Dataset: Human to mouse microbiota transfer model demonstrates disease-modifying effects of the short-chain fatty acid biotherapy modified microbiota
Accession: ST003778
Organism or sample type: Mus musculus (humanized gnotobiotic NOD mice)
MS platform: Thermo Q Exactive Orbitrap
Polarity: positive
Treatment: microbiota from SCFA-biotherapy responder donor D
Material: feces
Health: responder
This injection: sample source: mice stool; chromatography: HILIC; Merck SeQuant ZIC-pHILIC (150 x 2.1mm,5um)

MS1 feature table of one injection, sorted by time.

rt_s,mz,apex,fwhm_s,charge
1141,137.1076,2.3e6,39,-
1141,281.1865,2.1e6,29,-
1141,193.1342,2.0e6,60,1
1141,118.0865,1.6e6,116,-
1141,309.1454,1.3e6,36,-
1142,133.0974,5.6e6,37,1
1142,171.1132,2.1e6,115,-
1143,251.1760,1.4e6,56,-
1143,346.0888,1.3e6,18,-
1144,318.1817,1.3e6,41,-
1144,499.2256,1.1e6,18,1
1144,212.1763,1.1e6,31,-
1148,352.1799,2.1e6,18,-
1148,182.1028,1.9e6,75,-
1150,217.1916,1.1e6,31,-
1152,392.1306,1.3e6,16,-
1154,157.1340,2.2e6,24,-
1154,345.2025,1.2e6,26,-
1155,346.1765,4.2e6,38,-
1156,270.1817,2.4e6,34,-
1159,453.2036,1.2e6,22,-
1161,205.1552,2.3e6,30,-
1165,452.2003,4.9e6,25,-
1167,227.1588,5.8e6,32,-
1167,233.1612,5.0e6,23,1
1167,248.0769,1.6e6,12,-
1168,253.1749,2.5e6,24,-
1168,161.1289,2.2e6,34,-
1169,296.1972,3.1e6,40,1
1172,167.1183,3.5e6,64,1
1172,470.3708,2.5e6,274,-
1174,320.1640,1.1e6,37,-
1175,340.1863,1.4e6,22,-
1176,316.1746,3.5e6,33,1
1177,398.2039,2.3e6,61,-
1177,282.1571,1.3e6,21,-
1178,345.1814,1.7e6,27,-
1178,242.1613,1.4e6,29,-
1182,409.1969,2.7e6,37,-
1182,321.0934,1.3e6,11,-
1182,364.1869,1.9e6,44,-
1183,213.1355,1.8e6,24,-
1185,265.1551,1.4e6,53,-
1185,220.1337,1.3e6,30,-
1185,280.1398,1.3e6,38,-
1186,196.1168,1.9e6,26,-
1187,273.1564,2.5e6,17,-
1189,231.1344,2.0e6,25,-
1189,131.1182,1.1e6,25,-
1190,271.1656,3.7e6,30,-
1190,326.2079,2.2e6,41,-
1191,146.1371,4.7e6,38,-
1192,260.1974,2.1e6,17,-
1192,308.1974,1.6e6,46,-
1192,377.1969,1.1e6,18,-
1192,421.2447,1.1e6,41,1
1195,136.0971,2.5e6,36,-
1196,240.1456,1.3e6,28,-
1196,250.1655,1.3e6,48,-
1197,147.1131,4.4e6,26,1
1197,148.0971,3.3e6,72,-
1197,248.1431,2.1e6,27,-
1197,207.1135,1.9e6,29,-
1197,327.1679,1.1e6,14,-
1198,290.1505,2.2e6,32,-
1198,255.1457,1.7e6,18,-
1198,401.2400,1.6e6,19,-
1199,214.0913,1.7e6,171,-
1199,407.2293,1.8e6,30,-
1200,188.1763,3.3e6,258,-
1200,428.2151,2.5e6,27,-
1200,368.2177,1.3e6,24,-
1201,342.2103,1.5e6,14,-
1202,231.1709,2.0e6,21,-
1202,350.1709,1.5e6,23,-
1203,341.2629,4.0e6,121,-
1203,267.1344,1.5e6,26,-
1203,206.1392,1.1e6,26,-
1204,274.2130,5.8e6,18,1
1204,393.2258,2.8e6,25,-
1204,370.2335,1.9e6,20,-
1204,454.2193,1.2e6,17,-
1205,256.1659,3.9e6,29,-
1205,213.0993,3.0e6,164,-
1205,234.0776,2.7e6,113,-
1205,138.1120,2.5e6,15,-
1206,357.1779,5.2e6,19,1
1206,179.0926,2.2e6,17,2
1207,405.2504,1.4e6,21,-
1208,266.1605,4.5e6,17,-
1208,338.2075,1.8e6,43,1
1209,435.2605,1.6e6,21,1
1210,348.1920,2.7e6,26,-
1212,309.1659,4.2e6,43,-
1212,393.1695,3.7e6,22,-
1212,393.2219,2.4e6,10,-
1212,537.2453,2.1e6,15,1
1212,303.1673,1.6e6,14,-
1213,340.1872,1.9e6,23,-
1213,381.2499,1.6e6,16,-
1214,336.1919,3.0e6,22,-
1214,215.6553,2.3e6,12,-
1214,357.2217,1.4e6,15,-
1215,449.2402,4.4e6,20,-
1215,324.1917,2.6e6,22,-
1215,248.6356,1.9e6,11,-
1215,337.1752,1.5e6,18,-
1215,374.2041,1.2e6,13,-
1215,299.1429,1.2e6,8,-
1215,366.2024,1.1e6,16,-
1216,264.1712,4.7e6,24,1
1216,137.1076,2.7e6,33,-
1216,310.1757,2.6e6,27,-
1216,149.1076,2.5e6,53,-
1216,194.1182,2.0e6,105,-
1216,306.1816,1.7e6,25,-
1216,299.1604,1.7e6,36,-
1216,285.1603,1.5e6,18,-
1216,225.1238,1.4e6,17,-
1216,158.6155,1.3e6,9,-
1216,313.1759,1.1e6,24,-
1216,296.1615,1.1e6,18,-
1217,373.2338,5.1e6,448,1
1217,155.1180,2.0e6,19,-
1217,263.1610,1.5e6,8,-
1217,281.1500,1.4e6,28,-
1217,285.1450,1.2e6,16,-
1217,228.1338,1.1e6,5,-
1217,398.1929,4.0e6,14,-
1217,222.6563,1.3e6,13,-
1217,254.1868,1.2e6,16,-
1217,387.2497,1.2e6,20,-
1218,298.1763,1.8e6,28,-
1219,475.3263,1.5e6,33,-
1220,151.5988,5.1e6,6,2
1220,280.1659,4.4e6,10,-
1220,151.5844,2.2e6,8,-
1220,373.1748,1.6e6,20,-
1220,329.1706,1.3e6,11,-
1220,358.1981,1.1e6,8,-
1221,163.1078,2.4e6,7,-
1221,295.1847,2.4e6,11,-
1221,199.1449,2.1e6,8,-
1221,301.1757,2.0e6,32,-
1221,152.1760,1.8e6,15,-
1223,199.1808,2.7e6,13,-
1223,340.2178,2.2e6,15,-
1223,429.2466,1.9e6,10,-
1224,239.1588,4.8e6,16,-
1224,391.2342,3.4e6,23,-
1224,179.1182,2.9e6,77,-
1224,162.6172,2.2e6,20,-
1224,276.1703,1.9e6,23,-
1225,365.2399,2.7e6,9,-
1225,143.6095,2.7e6,8,-
1225,162.9294,1.7e6,14,-
1226,200.1892,3.0e6,13,-
1226,92.0422,1.6e6,17,-
1227,128.6231,4.9e6,10,-
1227,245.1859,3.3e6,14,-
1227,151.5951,3.0e6,4,-
1227,364.2445,2.7e6,16,-
1227,152.0770,2.0e6,7,-
1227,114.1277,1.9e6,16,-
1228,338.2209,4.8e6,14,-
1228,152.1035,3.8e6,7,-
1228,152.1103,3.4e6,11,-
1228,157.1340,1.8e6,10,-
1228,343.2059,1.7e6,30,-
1229,340.1393,1.8e6,26,-
1229,242.1500,1.8e6,17,-
1229,144.6232,1.2e6,10,-
1230,445.2413,3.0e6,12,-
1231,312.1917,5.3e6,29,-
1231,421.2448,2.5e6,13,-
1231,386.2030,1.9e6,8,-
1231,305.1499,3.0e6,18,-
1231,163.1077,2.3e6,8,-
1231,288.2289,1.3e6,12,-
1232,437.2038,2.9e6,13,-
1232,306.1815,1.5e6,8,-
1232,351.2508,1.1e6,21,-
1233,327.1914,3.7e6,15,-
1233,293.1608,2.9e6,14,-
1233,217.1550,2.4e6,13,-
1233,296.1610,2.4e6,13,-
1233,146.0815,1.7e6,25,-
1234,340.1873,3.6e6,28,-
1234,366.2025,1.3e6,15,-
1235,153.1026,4.6e6,23,-
1235,451.2559,3.5e6,12,-
1235,167.1183,1.3e6,8,-
1235,374.2370,1.2e6,9,-
1236,219.1706,2.0e6,12,-
1236,373.1732,1.7e6,12,-
1236,336.1921,1.6e6,15,-
1236,104.1143,1.2e6,8,-
1237,576.2557,1.4e6,8,-
1237,128.9538,1.2e6,90,-
1238,151.6055,5.6e6,6,2
